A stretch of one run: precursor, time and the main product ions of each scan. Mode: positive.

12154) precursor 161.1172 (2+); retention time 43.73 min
55.6830	5
56.9444	6
57.0702	10
57.3939	6
64.9242	5
75.9787	7
76.1498	6
87.0440	100
105.0699	17
119.0855	11
133.1014	12
149.8751	8

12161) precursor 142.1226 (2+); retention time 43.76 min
55.0546	44
57.0702	100
59.0606	9
60.0447	12
83.0856	11
100.0870	8
101.0962	5
142.1227	17

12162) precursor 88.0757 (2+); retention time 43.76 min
60.0446	2
70.0652	32
72.9981	4
88.0757	100
91.6220	2

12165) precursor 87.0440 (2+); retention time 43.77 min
52.6617	2
53.4501	2
55.4010	2
57.3445	2
58.0182	2
59.0494	13
59.0607	2
59.6983	2
67.8025	2
69.0336	4
70.0652	27
87.0441	100
99.6960	2

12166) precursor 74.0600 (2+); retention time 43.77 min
56.0498	7
57.0338	9
74.0601	100

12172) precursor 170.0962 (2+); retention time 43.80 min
59.0607	6
68.0496	9
70.0652	16
92.0495	9
93.0573	8
111.0917	98
170.0965	100

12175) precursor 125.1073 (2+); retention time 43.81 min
55.0546	2
69.0336	1
69.0701	2
81.0699	1
83.0491	1
83.0604	1
84.0809	7
91.6224	1
96.0682	1
96.0808	3
97.0650	1
107.0855	1
110.0839	2
125.1074	100

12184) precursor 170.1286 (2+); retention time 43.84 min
59.0607	6
68.0496	8
70.0652	15
92.0495	8
93.0573	7
111.0917	100
112.0757	4
170.1289	10

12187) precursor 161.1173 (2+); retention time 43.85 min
52.3972	6
52.5717	7
53.2384	6
57.0701	11
58.4381	6
74.4280	7
77.4948	6
79.1928	9
85.9710	8
87.0441	100
91.6237	7
94.1164	6
107.2503	7
112.5994	7
116.3130	6
119.0857	15
127.1732	7
127.4026	7
133.0649	15
133.1015	8
138.8794	8
140.5278	9
177.1414	8

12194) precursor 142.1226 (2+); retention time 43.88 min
55.0546	43
57.0702	100
59.0606	5
60.0447	11
83.0856	9
100.0869	9
101.0960	8
142.1229	15

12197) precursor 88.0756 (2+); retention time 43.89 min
56.0498	1
60.0446	2
70.0652	32
71.0492	1
72.9981	4
88.0757	100

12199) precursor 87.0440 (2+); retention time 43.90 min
53.0026	2
53.2080	2
53.2092	2
55.6357	2
55.9098	2
58.5681	2
59.0494	19
59.0607	2
59.1668	2
61.0829	2
69.0335	5
70.0653	24
71.4786	2
87.0441	100
93.7645	2
102.6623	2

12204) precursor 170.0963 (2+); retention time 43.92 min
59.0607	5
68.0496	8
70.0652	14
92.0495	6
93.0573	8
111.0917	100
170.0965	91

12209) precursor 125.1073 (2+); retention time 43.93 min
55.0545	2
69.0335	1
69.0699	1
79.0544	1
81.0699	1
83.0604	1
84.0808	10
96.0683	1
96.0808	5
97.0649	1
107.0858	1
125.1074	100
127.1193	1
137.6647	1

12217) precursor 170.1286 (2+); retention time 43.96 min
59.0607	6
68.0496	9
70.0652	17
92.0495	9
93.0573	8
111.0917	100
170.1289	11

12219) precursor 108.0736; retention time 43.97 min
57.0839	9
80.0494	15
90.0631	100

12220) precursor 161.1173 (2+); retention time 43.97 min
50.3301	4
50.7534	5
51.1692	4
53.7861	5
53.8266	5
56.7839	5
57.0702	6
61.7895	5
66.3599	5
70.8445	5
85.1379	5
87.0441	100
87.1342	5
91.6815	6
105.0700	8
113.7505	6
119.0857	6
133.0649	10
133.1014	8
138.8619	6
143.9942	6
150.0719	6
154.8100	6
158.9680	6

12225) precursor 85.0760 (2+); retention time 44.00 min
50.7837	3
51.3251	3
55.3003	3
58.0654	7
62.5485	3
62.7485	3
62.9893	3
67.0544	7
68.0496	5
69.3114	3
77.6623	3
77.7022	3
79.4378	3
85.0760	100
96.5016	3
98.8743	4

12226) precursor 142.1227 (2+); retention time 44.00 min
55.0546	44
57.0702	100
59.0606	7
60.0446	11
69.0699	5
83.0855	12
100.0868	10
101.0961	7
142.1227	17

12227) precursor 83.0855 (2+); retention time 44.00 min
55.0546	100
56.0498	7
83.0855	9

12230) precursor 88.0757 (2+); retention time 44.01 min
56.0498	1
60.0446	2
70.0652	32
71.0492	2
72.9981	4
88.0757	100
91.6229	1

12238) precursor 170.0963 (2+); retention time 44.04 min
59.0607	5
68.0496	8
70.0652	14
92.0495	8
93.0573	8
111.0917	96
170.0965	100

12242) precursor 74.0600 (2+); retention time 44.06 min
56.0498	8
57.0338	10
74.0601	100

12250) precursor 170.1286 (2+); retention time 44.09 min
59.0607	6
68.0496	7
70.0652	15
92.0495	9
93.0573	9
111.0917	100
170.1289	11

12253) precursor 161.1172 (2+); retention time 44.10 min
53.8292	6
62.8983	6
67.5476	7
78.2118	5
87.0441	100
98.5417	7
103.4533	7
105.0699	9
119.0855	29
133.0648	15
133.1014	12
144.2336	8
149.3614	7

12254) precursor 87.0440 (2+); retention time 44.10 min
55.2926	2
57.8350	2
59.0494	14
59.0606	3
63.2866	2
64.2087	2
64.7445	2
69.0335	5
70.0652	25
72.4909	2
77.3316	2
87.0441	100
95.4563	2

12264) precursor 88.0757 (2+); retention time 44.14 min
60.0446	2
70.0652	31
71.0492	1
72.9982	5
88.0757	100

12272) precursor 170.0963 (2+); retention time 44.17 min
59.0607	5
68.0496	7
70.0652	15
92.0495	8
93.0573	7
111.0917	95
112.0757	5
170.0965	100

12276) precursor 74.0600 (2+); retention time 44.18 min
56.0498	9
57.0338	9
74.0601	100

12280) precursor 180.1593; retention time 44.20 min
55.9126	70
72.0445	99
81.0698	72
96.9451	75
163.1484	100

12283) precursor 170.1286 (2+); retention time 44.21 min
59.0606	6
68.0496	9
70.0652	17
92.0495	9
93.0573	8
111.0917	100
170.1289	11

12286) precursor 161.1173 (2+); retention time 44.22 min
51.4736	6
51.7948	6
51.9644	5
53.5769	7
54.5854	7
60.1280	7
60.9158	7
62.8799	6
74.4801	7
84.6867	7
87.0441	100
90.7394	6
105.0701	7
119.0854	12
121.0596	8
129.0784	7
133.0649	18
154.8831	7
168.4073	7

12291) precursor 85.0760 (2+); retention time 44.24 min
55.1004	2
57.1285	3
58.0654	8
58.2520	3
65.2064	3
67.0543	5
68.0496	5
73.1324	3
85.0760	100
93.3777	3
95.3340	3
96.1842	3

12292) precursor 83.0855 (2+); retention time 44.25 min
53.0389	4
55.0546	100
56.0498	9
83.0855	8

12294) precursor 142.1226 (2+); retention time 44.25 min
55.0546	41
57.0702	100
60.0447	11
83.0855	11
91.6221	7
100.0505	4
100.0871	10
101.0961	5
142.1228	14

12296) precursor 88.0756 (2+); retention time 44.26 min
60.0447	2
70.0652	32
71.0492	1
72.9981	3
88.0757	100
91.6214	2

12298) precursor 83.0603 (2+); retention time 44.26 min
55.0546	100
56.0498	6
83.0604	13

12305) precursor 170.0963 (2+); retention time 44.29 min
59.0607	5
68.0496	7
70.0652	15
92.0496	7
93.0573	9
111.0918	90
112.0758	4
170.0965	100

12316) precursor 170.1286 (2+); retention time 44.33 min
59.0607	6
68.0496	10
70.0652	15
92.0495	8
93.0573	8
111.0918	100
112.0757	4
170.1289	11

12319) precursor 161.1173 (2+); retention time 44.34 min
55.2062	7
57.0701	13
59.0494	7
60.9703	7
62.1478	7
66.3991	8
71.2657	7
79.0290	7
87.0441	100
98.4759	8
105.0699	9
116.1192	8
119.0855	20
124.5905	7
133.0649	18
133.1013	12
134.0716	10
134.0915	8
141.3044	9
152.2703	7

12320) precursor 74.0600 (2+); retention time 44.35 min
56.0498	8
57.0338	8
74.0601	100

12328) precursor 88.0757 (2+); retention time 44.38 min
56.0498	2
60.0447	2
70.0652	36
71.0493	1
72.9981	4
86.0064	4
88.0757	100

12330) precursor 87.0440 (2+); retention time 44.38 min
53.9565	2
59.0494	14
59.0606	3
64.4234	2
64.8280	2
69.0335	4
70.0653	19
72.9372	41
75.4961	5
84.5013	4
87.0441	100
90.9478	41
96.0094	4
99.9483	3
100.7515	2

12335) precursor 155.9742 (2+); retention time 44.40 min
70.9579	28
72.9372	8
111.9844	27
132.9583	100
150.9689	46
155.9743	8

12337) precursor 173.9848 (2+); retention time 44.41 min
70.9579	11
72.9371	5
111.9844	20
129.9951	16
131.9743	100
132.9583	44
149.9849	42
150.9689	41
155.9743	23
173.9849	24
191.9954	5

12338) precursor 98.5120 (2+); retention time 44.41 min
57.0451	4
72.9371	8
75.4961	6
77.9988	18
81.0448	11
87.0041	100
90.9478	11
96.0094	12
108.9583	9
113.9638	53
131.9743	25

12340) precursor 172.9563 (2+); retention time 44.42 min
90.9033	64
90.9477	12
108.9139	7
130.9774	5
131.9299	100
131.9615	9
149.9405	80
149.9610	7
149.9720	7

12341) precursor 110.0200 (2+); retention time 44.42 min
77.9987	9
87.0041	100
96.0093	16
113.9637	24

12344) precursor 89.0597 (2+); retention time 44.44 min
50.0077	4
52.8971	3
53.5762	4
58.0290	18
58.1385	3
58.7178	3
59.1129	3
60.7102	4
71.0685	6
72.0444	8
72.9372	37
75.4960	6
77.9988	5
87.0041	74
89.0597	100
90.9477	26
91.4551	4
96.0094	10
96.1171	3
98.2393	4
99.9480	8
104.7639	4
107.4471	3
108.9581	10

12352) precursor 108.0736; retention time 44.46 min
81.0446	16
90.0632	100

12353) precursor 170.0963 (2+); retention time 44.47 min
59.0606	4
68.0496	5
70.0652	10
92.0495	9
93.0573	9
111.0917	65
112.0757	3
114.9715	7
128.9507	5
170.0965	100

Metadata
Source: Mus musculus
Instrument: Thermo Exactive Plus Orbitrap
Time: 9 h
Method: HILIC, positive mode
Material: bone marrow-derived macrophages
Treatment: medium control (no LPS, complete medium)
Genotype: wild type
Sample: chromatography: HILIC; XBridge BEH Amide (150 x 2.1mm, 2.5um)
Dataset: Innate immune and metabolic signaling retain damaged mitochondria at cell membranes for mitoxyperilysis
